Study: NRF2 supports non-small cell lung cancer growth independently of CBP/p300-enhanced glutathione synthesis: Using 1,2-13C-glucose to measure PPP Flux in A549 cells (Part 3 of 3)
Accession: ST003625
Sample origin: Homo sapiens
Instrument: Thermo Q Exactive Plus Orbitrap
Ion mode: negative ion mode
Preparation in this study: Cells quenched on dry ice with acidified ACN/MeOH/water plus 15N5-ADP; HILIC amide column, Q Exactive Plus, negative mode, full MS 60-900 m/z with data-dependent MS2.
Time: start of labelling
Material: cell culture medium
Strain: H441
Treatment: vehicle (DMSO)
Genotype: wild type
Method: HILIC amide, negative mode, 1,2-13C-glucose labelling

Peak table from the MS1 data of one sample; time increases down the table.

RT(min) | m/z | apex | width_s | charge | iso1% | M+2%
1.13 | 62.984 | 9.6e4 | 6 | - | - | -
1.14 | 353.049 | 6.6e5 | 3 | 1 | 22 | -
1.14 | 159.918 | 1.9e5 | 2 | - | - | -
1.14 | 63.991 | 1.8e5 | 5 | - | - | -
1.14 | 604.851 | 1.5e5 | 4 | - | - | -
1.14 | 155.107 | 1.3e5 | 15 | - | - | -
1.14 | 378.249 | 1.0e5 | 2 | - | - | -
1.14 | 402.091 | 1.0e5 | 3 | - | - | -
1.14 | 295.078 | 8.9e4 | 3 | - | - | -
1.14 | 195.854 | 8.0e4 | 4 | - | - | -
1.14 | 315.254 | 6.0e5 | 3 | - | - | -
1.14 | 256.192 | 1.8e5 | 2 | - | - | -
1.14 | 143.990 | 1.3e5 | 5 | - | - | -
1.14 | 464.083 | 1.2e5 | 2 | - | - | -
1.14 | 313.238 | 1.0e5 | 5 | - | - | -
1.14 | 277.111 | 8.2e4 | 2 | - | - | -
1.15 | 169.086 | 1.1e5 | 3 | - | - | -
1.15 | 458.010 | 4.2e5 | 2 | 1 | 25 | 21
1.15 | 243.018 | 2.1e5 | 2 | - | - | -
1.15 | 302.985 | 1.1e5 | 3 | - | - | -
1.15 | 198.850 | 9.0e4 | 2 | - | - | -
1.15 | 95.980 | 8.7e4 | 3 | - | - | -
1.15 | 329.099 | 8.4e4 | 3 | - | - | -
1.16 | 306.014 | 9.4e5 | 3 | - | - | -
1.16 | 143.107 | 8.6e5 | 5 | 1 | 15 | -
1.16 | 401.088 | 3.8e5 | 2 | - | - | -
1.16 | 129.990 | 2.9e5 | 5 | - | - | -
1.16 | 227.004 | 2.8e5 | 2 | - | - | -
1.16 | 199.133 | 1.9e5 | 7 | - | - | -
1.16 | 242.007 | 1.6e5 | 2 | - | - | -
1.16 | 253.144 | 1.4e5 | 3 | - | - | -
1.16 | 307.013 | 1.4e5 | 3 | - | - | -
1.16 | 278.995 | 1.2e5 | 2 | - | - | -
1.16 | 308.011 | 1.0e5 | 3 | - | - | -
1.16 | 209.118 | 8.5e5 | 3 | 1 | 14 | -
1.16 | 226.006 | 2.6e5 | 3 | - | - | -
1.16 | 390.847 | 1.9e5 | 10 | - | - | -
1.16 | 167.019 | 1.6e5 | 2 | - | - | -
1.16 | 169.833 | 1.4e5 | 6 | - | - | -
1.16 | 167.836 | 1.4e5 | 5 | - | - | -
1.16 | 239.032 | 9.4e4 | 3 | - | - | -
1.16 | 129.054 | 1.0e6 | 2 | 1 | 7 | -
1.16 | 169.876 | 2.0e5 | 1 | - | - | -
1.16 | 303.039 | 1.2e5 | 2 | - | - | -
1.16 | 221.118 | 8.6e4 | 3 | - | - | -
1.17 | 387.254 | 1.6e5 | 2 | - | - | -
1.17 | 382.012 | 8.6e4 | 3 | - | - | -
1.17 | 151.042 | 1.9e5 | 3 | 1 | 16 | -
1.19 | 150.001 | 6.0e5 | 3 | 1 | 9 | -
1.19 | 95.951 | 4.9e5 | 1 | - | - | -
1.19 | 146.907 | 1.5e5 | 3 | - | - | -
1.20 | 248.846 | 4.9e5 | 4 | - | - | -
1.20 | 82.040 | 1.0e5 | 14 | - | - | -
1.20 | 220.101 | 5.2e5 | 2 | - | - | -
1.20 | 116.933 | 2.2e5 | 2 | - | - | -
1.20 | 213.011 | 1.9e5 | 3 | 2 | 28 | -
1.20 | 135.986 | 1.1e5 | 3 | - | - | -
1.20 | 107.043 | 1.0e5 | 4 | - | - | -
1.20 | 256.961 | 9.9e4 | 5 | - | - | -
1.20 | 370.916 | 9.5e4 | 10 | - | - | -
1.21 | 116.933 | 1.9e5 | 6 | - | - | -
1.21 | 159.938 | 1.6e5 | 7 | - | - | -
1.21 | 80.964 | 1.0e5 | 3 | - | - | -
1.21 | 313.931 | 2.1e5 | 5 | - | - | -
1.21 | 99.924 | 1.5e5 | 4 | - | - | -
1.21 | 127.947 | 1.2e5 | 3 | - | - | -
1.21 | 218.969 | 8.3e4 | 2 | - | - | -
1.22 | 201.113 | 1.2e5 | 2 | - | - | -
1.22 | 129.091 | 1.2e6 | 2 | 1 | 7 | -
1.22 | 272.883 | 4.3e5 | 4 | - | - | -
1.22 | 94.994 | 1.5e5 | 2 | - | - | -
1.22 | 62.003 | 1.2e5 | 4 | - | - | -
1.22 | 90.018 | 1.1e5 | 8 | - | - | -
1.22 | 94.029 | 9.1e4 | 3 | - | - | -
1.22 | 116.968 | 8.5e4 | 6 | - | - | -
1.23 | 115.002 | 5.2e5 | 7 | 1 | 9 | -
1.23 | 249.100 | 5.1e5 | 4 | - | - | -
1.23 | 305.082 | 1.7e5 | 7 | - | - | -
1.23 | 270.207 | 1.8e5 | 2 | - | - | -
1.23 | 60.031 | 1.4e5 | 4 | - | - | -
1.23 | 267.090 | 7.5e5 | 67 | - | - | -
1.23 | 83.024 | 7.0e5 | 30 | - | - | -
1.23 | 251.059 | 1.4e5 | 3 | - | - | -
1.23 | 266.078 | 1.0e5 | 7 | - | - | -
1.23 | 215.165 | 1.0e5 | 2 | - | - | -
1.23 | 152.001 | 9.9e4 | 2 | - | - | -
1.23 | 200.999 | 9.7e4 | 4 | - | - | -
1.24 | 443.958 | 2.7e5 | 2 | - | - | -
1.24 | 295.155 | 1.9e5 | 2 | - | - | -
1.24 | 415.094 | 1.7e5 | 2 | - | - | -
1.24 | 354.086 | 1.7e5 | 2 | - | - | -
1.24 | 147.011 | 1.5e5 | 10 | - | - | -
1.24 | 416.939 | 1.2e5 | 2 | - | - | -
1.24 | 466.115 | 1.0e5 | 1 | - | - | -
1.24 | 369.068 | 8.6e4 | 1 | - | - | -
1.24 | 325.311 | 8.5e4 | 6 | - | - | -
1.24 | 396.087 | 8.9e5 | 2 | 1 | 19 | -
1.24 | 231.135 | 8.3e5 | 1 | - | - | -
1.24 | 433.016 | 7.5e5 | 2 | 1 | 24 | -
1.24 | 217.119 | 2.5e5 | 2 | - | - | -
